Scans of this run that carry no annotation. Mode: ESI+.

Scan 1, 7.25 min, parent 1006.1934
84.0403;304
101.0673;743
102.0692;103
104.0499;159
120.0642;126
129.0991;121
136.0722;699
187.1430;999
215.1382;428
230.1480;108
242.1477;117
265.1174;126
267.1168;286
283.1297;496
284.1263;324
295.1099;117
343.2004;454
344.1996;176
395.1583;92
396.1606;152
414.1723;140
419.1984;151
447.1866;276
532.2787;126
560.2722;140
789.4092;127
857.3986;113
888.4921;85

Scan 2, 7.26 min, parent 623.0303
123.0411;187
193.0803;137
251.1245;216
299.1054;143
331.9417;159
393.9742;264
455.9814;159
475.9936;300
477.9908;400
540.0089;985
558.0126;287
623.0319;999

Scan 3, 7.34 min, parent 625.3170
123.0412;45
137.0519;38
179.0612;36
197.0784;67
237.1072;66
265.1073;45
279.1175;36
295.1079;40
307.1863;38
323.1541;54
325.1638;37
351.1796;42
351.9588;49
366.1869;35
391.9758;36
393.9702;57
413.9778;44
455.9843;64
475.9837;35
477.9967;44
540.0099;213
558.0154;95
622.0281;999
623.0327;199

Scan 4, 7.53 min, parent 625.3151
123.0365;86
137.0536;81
177.0890;41
181.0825;39
195.0933;38
239.0869;64
255.1187;39
291.9399;43
295.1542;57
341.1517;39
351.9562;50
393.9670;40
415.9707;89
457.9898;53
475.9873;35
477.9913;137
540.0059;226
558.0124;75
622.0319;999
623.0384;143

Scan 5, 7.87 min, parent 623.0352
113.0562;179
123.0375;538
123.0784;182
137.0532;189
181.0865;294
211.0903;176
269.9350;189
295.1524;250
323.1507;201
337.1294;260
353.9569;337
391.9809;179
393.9719;467
413.9735;223
455.9878;269
475.9959;467
477.9931;220
540.0062;887
558.0177;643
623.0344;999

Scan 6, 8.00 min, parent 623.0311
97.0591;160
123.0359;280
137.0538;194
205.0956;171
209.0773;341
325.1672;162
413.9699;410
415.9759;208
455.9842;171
475.9876;338
477.9891;400
540.0071;999
541.0050;173
558.0226;389
623.0296;778

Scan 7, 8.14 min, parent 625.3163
113.0571;58
123.0375;54
123.0768;85
193.0828;60
209.0779;52
239.0956;49
293.1420;48
307.1549;59
335.1744;41
413.9740;54
455.9910;104
477.9907;83
540.0060;190
558.0051;49
622.0292;999
623.0308;261

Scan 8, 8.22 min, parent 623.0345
137.0529;212
181.0844;158
209.0875;169
237.1050;177
249.1132;247
274.9337;177
293.1088;161
293.1326;239
331.9553;242
393.9707;298
413.9730;161
415.9850;191
455.9897;172
457.9766;153
475.9878;341
477.9896;422
540.0078;999
558.0206;301
623.0325;725

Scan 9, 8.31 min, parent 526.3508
88.0689;83
109.0986;44
123.0377;100
173.0168;43
184.0722;239
209.0762;66
221.1093;49
237.1103;60
251.1261;43
255.1219;42
267.2687;46
285.2794;104
323.1496;47
339.2913;48
341.3045;999
342.3097;286

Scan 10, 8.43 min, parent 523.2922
70.0591;65
88.0715;494
95.0786;88
98.9795;115
106.0799;29
109.0955;46
123.0388;74
155.0084;42
173.0181;80
177.0869;48
184.0732;118
265.1049;44
267.1217;38
267.2655;57
268.2729;29
279.1257;61
339.1336;31
341.3053;999
342.3070;140
354.3050;67
465.2352;87

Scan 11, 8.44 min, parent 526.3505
70.0597;48
81.0640;20
85.0965;34
88.0349;57
88.0712;489
89.0746;54
98.9803;30
104.1052;28
106.0483;21
106.0835;41
123.1130;28
155.0084;52
173.0197;70
184.0711;114
186.0524;25
260.0871;21
341.3065;999
342.3100;241
343.3140;31
354.3026;57
355.3047;28
465.2384;38

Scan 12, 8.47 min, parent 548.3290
86.0935;111
104.1020;333
109.0562;61
115.0731;54
137.0568;63
146.9788;107
184.0759;78
197.0762;57
209.0749;60
211.0964;64
267.1227;76
279.1271;58
293.1457;60
341.3036;325
461.2614;326
462.2606;60
487.2814;999
488.2850;195
546.3687;72

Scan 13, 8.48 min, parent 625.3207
123.0377;91
124.0786;47
139.0664;43
181.0819;68
184.0758;84
209.0806;49
255.1217;81
267.1196;69
293.1671;42
309.1340;46
321.2056;40
323.1473;72
325.1674;41
337.2035;42
393.9732;73
415.9731;44
455.9932;68
475.9949;47
477.9773;59
540.0067;181
558.0292;101
622.0303;999
623.0361;260

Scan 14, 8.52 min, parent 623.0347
123.0408;210
124.0822;149
165.0904;149
181.0792;217
193.0835;241
239.0916;183
263.1349;154
265.1333;171
307.1591;144
337.1640;141
351.9503;151
353.9513;141
393.9680;305
413.9788;163
455.9907;361
475.9971;227
477.9973;239
540.0063;999
558.0189;410
623.0355;772

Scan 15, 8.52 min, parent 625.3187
121.0593;66
123.0371;51
137.0560;72
183.0568;49
197.0777;64
207.1431;49
209.0806;54
211.0946;72
289.9442;62
293.1415;68
305.1362;68
309.1612;51
325.1621;68
351.1755;53
351.9656;70
415.9756;67
455.9889;86
475.9874;53
477.9923;138
496.0019;56
540.0057;250
558.0259;71
622.0311;999
623.0313;280

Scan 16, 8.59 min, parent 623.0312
123.0395;212
123.1136;230
125.0214;166
137.0539;261
181.0812;166
184.0724;210
267.1174;212
277.1857;247
305.1359;207
323.1443;175
393.9716;445
413.9785;201
455.9903;207
475.9961;293
477.9901;517
540.0109;999
541.0125;235
558.0115;448
623.0346;999

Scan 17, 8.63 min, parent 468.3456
84.0761;43
85.0975;31
97.0602;22
98.9784;85
112.1094;26
123.0402;28
142.0219;26
155.0087;129
163.0731;22
193.0806;27
223.0921;20
294.3156;999
295.3182;203
312.3258;229
313.3306;64
392.2979;67
448.3227;20
466.3322;69

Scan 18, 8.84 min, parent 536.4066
71.0682;52
83.0815;44
86.0922;156
97.0600;61
104.1036;999
105.1058;75
109.0973;44
123.0388;171
124.9960;256
137.0523;86
166.0592;87
181.0812;81
184.0712;438
185.0805;59
191.1039;55
194.0850;79
205.0789;45
211.0914;55
237.1103;72
249.1114;52
279.1166;52
291.1172;52
295.1101;75
536.4088;347

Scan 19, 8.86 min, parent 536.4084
86.0923;129
104.1040;999
105.1086;43
111.0766;48
123.0378;127
123.0791;74
124.9959;157
166.0611;64
184.0721;652
185.0766;100
193.0836;76
209.0727;57
223.0947;49
267.1160;53
269.1305;45
277.1039;65
277.1461;50
293.1366;46
295.1202;42
319.2310;42
534.3895;99
536.4062;190

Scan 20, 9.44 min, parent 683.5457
123.0370;149
145.0429;49
165.0522;34
167.0581;32
179.1056;41
181.0822;94
207.1041;30
209.0779;85
211.0934;70
231.1414;77
253.1046;34
265.1083;50
283.1177;30
295.1548;35
307.1526;35
309.1432;50
341.1562;35
343.1745;32
350.2600;200
350.7583;36
351.1809;45
351.2634;77
353.1566;37
353.2672;999
354.2730;185
355.2710;35
381.1913;59

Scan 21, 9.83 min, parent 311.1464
109.0969;50
119.0806;94
123.0390;111
123.1159;47
159.1136;52
181.0813;118
193.0825;56
309.1299;94
309.2903;999

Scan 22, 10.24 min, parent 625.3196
123.0392;270
137.0549;128
181.0833;109
183.0616;62
193.0828;106
209.0811;70
211.0950;83
223.0933;101
237.1086;73
255.1142;91
265.1033;75
267.1218;180
295.1498;90
305.1381;62
307.1509;84
309.1245;79
311.1437;89
321.1705;83
323.1450;133
337.1243;65
341.1610;139
415.9745;60
455.9960;81
475.9949;60
477.9894;88
540.0048;139
622.0290;999
623.0393;179

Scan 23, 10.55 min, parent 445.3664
109.0606;55
121.0569;39
123.0379;148
123.0780;41
123.1118;39
181.0808;68
237.1474;45
313.1635;55
445.3651;999

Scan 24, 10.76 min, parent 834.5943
109.0969;40
121.0980;29
123.0389;49
137.0555;60
179.0660;35
179.1021;31
184.0724;417
193.0832;51
195.0943;38
224.2375;128
236.2371;809
237.1080;39
237.2412;163
251.1251;40
252.2713;85
254.2485;149
255.2498;32
264.2690;999
265.2737;197
282.2808;207
462.4691;48
474.4666;85
475.4721;42
476.4836;29
492.4781;468
493.4832;126
494.4836;33
816.5787;33

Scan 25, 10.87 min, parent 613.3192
123.0386;89
126.0535;92
137.0569;78
138.0520;652
144.0629;123
168.0672;144
179.1044;54
181.0807;80
186.0741;72
193.0847;54
195.0976;41
204.0866;71
205.0881;46
209.0777;51
223.0944;52
237.1109;51
252.2686;109
253.1056;39
255.1198;67
264.2691;999
265.2703;203
282.2806;187
295.1113;64
295.1526;86
307.1549;61
325.1641;42
341.1588;49
520.5087;105

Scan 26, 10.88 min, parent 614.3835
91.0320;37
96.0416;30
104.1010;34
121.0590;34
123.0379;76
126.0522;67
138.0522;654
139.0558;59
144.0639;102
168.0642;221
181.0779;32
186.0738;82
193.0817;36
195.0981;32
197.0782;40
204.0867;129
209.0781;34
237.1105;37
252.2690;173
253.1055;30
255.1205;43
264.2695;999
265.2735;187
282.2804;144
366.1484;42
502.5033;44
520.5121;86
521.5137;39

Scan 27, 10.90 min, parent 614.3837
96.0408;47
98.0576;37
123.0385;64
126.0519;93
138.0525;680
139.0554;52
144.0628;110
168.0642;115
181.0824;39
186.0759;75
204.0849;81
209.0773;23
252.2689;110
264.2690;999
265.2726;192
282.2791;176
283.2826;33
313.1638;25
502.5012;41
521.5150;24

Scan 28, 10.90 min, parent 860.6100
123.0391;37
137.0545;26
181.0829;21
184.0717;327
185.0756;35
237.1122;20
250.2544;85
251.2560;22
256.2675;26
262.2527;999
263.2565;261
264.2670;60
280.2650;173
281.2659;41
488.4834;35
500.4838;100
501.4919;34
518.4971;343
519.4972;140
520.4968;22
842.5962;22

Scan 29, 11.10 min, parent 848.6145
123.0377;68
137.0565;48
146.9775;25
181.0786;30
184.0722;999
185.0737;46
195.0965;32
197.0779;56
211.0910;41
233.1153;30
237.1064;33
238.2527;65
250.2528;397
251.1290;30
251.2536;66
263.1284;29
264.2683;88
267.1205;36
268.2649;92
283.1137;36
297.1295;27
311.1493;39
425.2185;36
488.4849;31
489.4846;41
506.4954;150
507.5046;75
808.0027;42

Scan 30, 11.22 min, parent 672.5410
86.0916;75
121.0589;54
123.0384;128
124.9961;40
137.0551;99
179.0668;76
179.1040;54
181.0804;86
183.0610;48
184.0722;999
185.0769;45
195.0991;53
197.0751;40
209.0768;36
221.1104;36
236.2370;85
237.1092;58
239.1227;55
253.1042;36
255.1164;71
264.2708;130
265.2738;67
295.1524;72
309.1334;47
311.1475;66
313.1584;80
329.1638;93
344.1765;34

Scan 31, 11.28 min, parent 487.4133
123.0397;73
137.0565;36
165.0902;35
181.0789;59
225.1041;32
237.1063;37
239.0916;48
251.1646;34
255.1230;34
485.3650;63
485.3963;127
487.4137;999

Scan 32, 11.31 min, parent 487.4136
99.0425;36
109.0962;47
123.0407;39
123.0795;61
135.0806;42
137.0580;63
181.0798;54
209.0791;68
223.0945;45
239.1155;37
253.1064;39
253.1396;34
271.1175;36
283.1187;37
485.4004;151
487.4120;999

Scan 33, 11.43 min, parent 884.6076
123.0403;11
137.0547;9
184.0721;120
195.0991;16
209.0787;9
237.1098;12
253.1414;9
283.0119;6
295.1549;8
305.9825;11
306.9881;7
323.1461;7
423.2064;9
560.5015;8
605.5450;7
627.5309;8
722.5602;10
884.6074;999

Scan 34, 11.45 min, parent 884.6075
86.0921;13
123.0405;19
124.0419;7
137.0578;14
179.0678;9
181.0827;17
184.0717;100
184.1054;7
185.0759;14
193.0813;13
197.0810;10
209.0760;11
223.0941;10
237.1085;13
253.1081;9
253.1448;7
255.1156;12
293.1396;8
305.9773;10
311.1499;8
323.1449;9
347.0889;7
365.1056;11
391.2592;9
449.2069;7
722.5549;10
723.5546;11
884.6060;999

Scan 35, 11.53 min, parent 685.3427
86.0910;41
123.0393;190
137.0553;90
177.0887;43
181.0803;49
183.0614;48
184.0722;999
193.0827;64
195.1041;45
211.0931;62
221.1155;38
237.1104;40
238.2510;40
239.1278;50
250.2532;160
251.1288;40
255.1173;41
264.2663;85
267.1206;44
283.1128;36
295.1481;72
307.1175;38
309.1303;43
311.1489;44
325.1662;39
329.1581;44
341.1634;48
381.1871;41

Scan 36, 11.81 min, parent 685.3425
121.0598;80
123.0381;231
137.0550;218
179.0652;71
181.0851;133
183.0602;68
184.0719;999
193.0830;60
195.0981;61
209.0789;136
237.1108;76
251.1237;76
253.1069;73
253.1423;59
255.1214;182
267.1172;88
305.1723;61
309.1641;78
323.1478;95
325.1639;70
327.1373;75
327.1777;66
329.1526;76
365.1947;85
367.1736;61
369.1889;76
627.4980;61
683.5317;86

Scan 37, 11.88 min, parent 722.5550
91.0491;16
95.0807;27
107.0826;19
119.0802;17
123.0398;35
137.0539;15
145.0972;13
179.0670;13
181.0800;15
184.0716;230
193.0824;17
197.0789;12
209.0797;16
235.1317;13
237.1103;22
266.2850;48
267.1181;11
279.2687;30
284.2968;12
305.1383;13
329.1557;13
333.1740;12
361.2734;147
362.2772;33
364.2637;39
381.1880;17
585.5245;16
722.5563;999

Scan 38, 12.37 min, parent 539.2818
123.0376;257
123.0774;53
137.0548;80
165.0498;67
179.0623;47
181.0825;73
193.0823;133
195.0976;92
207.0970;52
209.0780;73
221.1142;55
223.0951;94
235.1310;92
237.1073;100
250.2524;53
251.1244;83
262.2522;999
263.2559;149
264.2625;58
267.1180;91
279.1189;73
280.2624;140
282.2745;48
291.1574;62
293.1351;88
295.1161;78
295.1509;117
309.1328;61

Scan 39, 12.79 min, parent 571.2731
121.0600;189
123.0380;999
137.0540;380
164.0773;201
179.0662;203
181.0820;450
183.0629;200
193.0813;249
195.0988;357
197.0774;420
209.0761;317
223.0915;142
225.0713;144
237.1104;336
251.1252;147
253.1055;366
253.1379;150
255.1185;189
267.1215;386
283.1101;167
297.1305;183
309.1640;165
311.1506;276
323.1436;171
325.1633;208
329.1552;296
569.3135;138
569.4906;327

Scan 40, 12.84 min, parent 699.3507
123.0372;171
124.9994;42
137.0557;100
155.0098;45
163.0681;62
181.0830;62
183.0582;40
184.0716;999
195.0962;73
197.0694;41
209.0767;110
211.0938;45
221.1180;47
237.1086;75
251.1231;95
253.1060;41
255.1229;97
267.1209;50
309.1658;49
325.1618;87
329.1609;59
337.2760;250
341.1602;59
351.1758;48
357.1498;46
369.1919;78
385.1864;70
697.3519;55

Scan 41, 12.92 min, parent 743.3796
123.0392;385
137.0563;186
181.0828;124
183.0612;98
184.0719;999
193.0818;170
197.0775;185
209.0804;219
221.1147;104
223.0931;168
237.1154;101
239.1278;91
251.1298;139
253.1065;90
255.1204;313
267.1180;134
291.1516;102
293.1703;91
295.1508;144
311.1440;103
349.1957;99
365.1992;93
369.1862;127
381.1882;93
387.2027;89
399.2005;91
441.2123;88
741.6125;92

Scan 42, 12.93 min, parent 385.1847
121.0589;496
121.1003;72
123.0383;658
123.0799;72
125.0195;72
135.0775;62
137.0532;267
138.0607;71
139.0687;167
164.0748;60
165.0495;135
179.0657;150
179.1040;72
181.0790;140
183.0604;402
195.0967;68
196.0694;103
197.0785;121
198.0849;64
221.1150;61
225.0727;59
235.0941;77
252.1301;75
253.1116;65
253.1361;90
255.1218;999
256.1230;150
385.1847;120

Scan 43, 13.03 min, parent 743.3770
121.0592;86
123.0396;446
137.0545;170
163.0717;90
179.0659;109
181.0798;100
183.0600;88
184.0718;999
193.0845;154
195.0959;184
197.0772;173
209.0737;104
249.1147;90
255.1196;254
267.1208;151
295.1486;90
297.1687;84
329.1646;102
369.1934;94
381.1817;145
383.1624;97
383.2042;113
385.1807;180
409.2229;92
425.2059;92
439.2309;118
441.2098;121
741.6140;91

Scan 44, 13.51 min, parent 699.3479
121.0582;74
123.0378;116
137.0548;119
183.0592;39
184.0720;999
185.0713;69
193.0811;55
195.0976;80
196.0704;64
197.0763;45
209.0775;81
237.1093;56
239.1293;36
251.1290;47
253.1052;67
267.1203;53
293.1373;46
311.1467;39
325.1624;59
329.1591;75
341.1570;37
369.1877;42
383.2057;45
385.1826;49
387.2007;48
399.2048;39
697.5681;42
697.6391;45

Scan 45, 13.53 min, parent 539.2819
123.0380;239
137.0542;61
165.0503;43
177.0907;43
181.0810;135
182.0893;39
193.0815;96
197.0765;67
209.0755;83
235.1315;74
237.1061;85
251.1192;47
255.1214;54
265.1397;51
267.1175;38
269.1335;46
277.1427;49
279.1190;41
281.2976;136
282.2805;999
283.2834;274
293.1316;48
295.1151;50
295.1546;97
299.3061;121
335.1841;55
537.2699;37
539.2849;46

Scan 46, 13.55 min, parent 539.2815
121.0607;48
123.0388;118
137.0538;59
163.0685;35
165.0576;39
179.0663;31
181.0831;74
193.0851;44
195.0985;61
221.1120;39
223.0927;74
237.1102;67
239.1277;28
251.1223;47
267.1228;34
277.1446;34
281.1707;30
281.2962;92
282.2795;999
283.2835;183
284.2784;35
293.1344;38
293.1708;38
295.1175;33
295.1499;59
299.3069;198
300.3071;56
311.1440;43

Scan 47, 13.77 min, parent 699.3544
121.0593;57
123.0390;254
137.0541;136
179.0656;39
181.0815;70
183.0608;42
184.0712;999
195.0935;53
197.0783;64
205.0846;35
207.0982;46
209.0760;95
221.1172;42
223.0921;48
235.1321;37
237.1066;39
239.1220;39
255.1202;52
279.1196;36
295.1229;37
323.1451;48
325.1650;36
339.1421;44
341.1599;59
381.1852;49
385.1864;64
397.1783;50
399.2019;50

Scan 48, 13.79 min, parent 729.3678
123.0392;348
137.0566;218
179.1034;124
181.0812;149
209.0779;123
211.0941;111
223.0942;87
235.1307;90
237.1091;188
251.1271;102
253.1046;85
253.1433;91
255.1211;224
267.1170;97
295.1513;89
329.1543;97
365.1596;89
367.1729;141
369.1868;113
385.1869;116
399.1976;88
542.4921;166
666.4865;156
667.4936;86
685.4349;999
686.4352;469
687.4411;155
727.6176;117

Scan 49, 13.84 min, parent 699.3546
121.0595;92
123.0381;218
137.0545;138
179.0680;68
181.0834;95
183.0599;53
184.0715;999
185.0755;88
193.0826;78
195.1007;50
197.0766;71
209.0746;86
237.1079;105
251.1269;92
253.1038;72
253.1399;63
255.1177;96
293.1355;57
295.1109;64
307.1568;64
311.1456;54
313.1590;94
323.1469;64
341.1562;110
381.1902;64
395.1733;56
401.2097;52
697.6061;63

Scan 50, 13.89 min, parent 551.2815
121.0588;295
123.0397;999
137.0555;303
163.0719;213
181.0832;504
191.0668;189
193.0831;364
195.0973;217
207.0971;205
209.0789;211
211.0903;211
221.0777;185
223.0936;185
235.0944;189
237.1082;540
249.1075;392
251.1266;510
263.1284;226
264.2665;245
265.1068;185
279.1219;263
295.1532;226
307.1484;185
309.1703;196
313.1614;185
323.1452;196
351.1837;181
549.3105;202

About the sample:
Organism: Homo sapiens
MS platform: maXis
Clinical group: cystic fibrosis
Material: sputum
Method: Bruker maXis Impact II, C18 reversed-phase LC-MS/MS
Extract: ethyl acetate and methanol
Project: Longitudinal CF Sputum Samples
Accession: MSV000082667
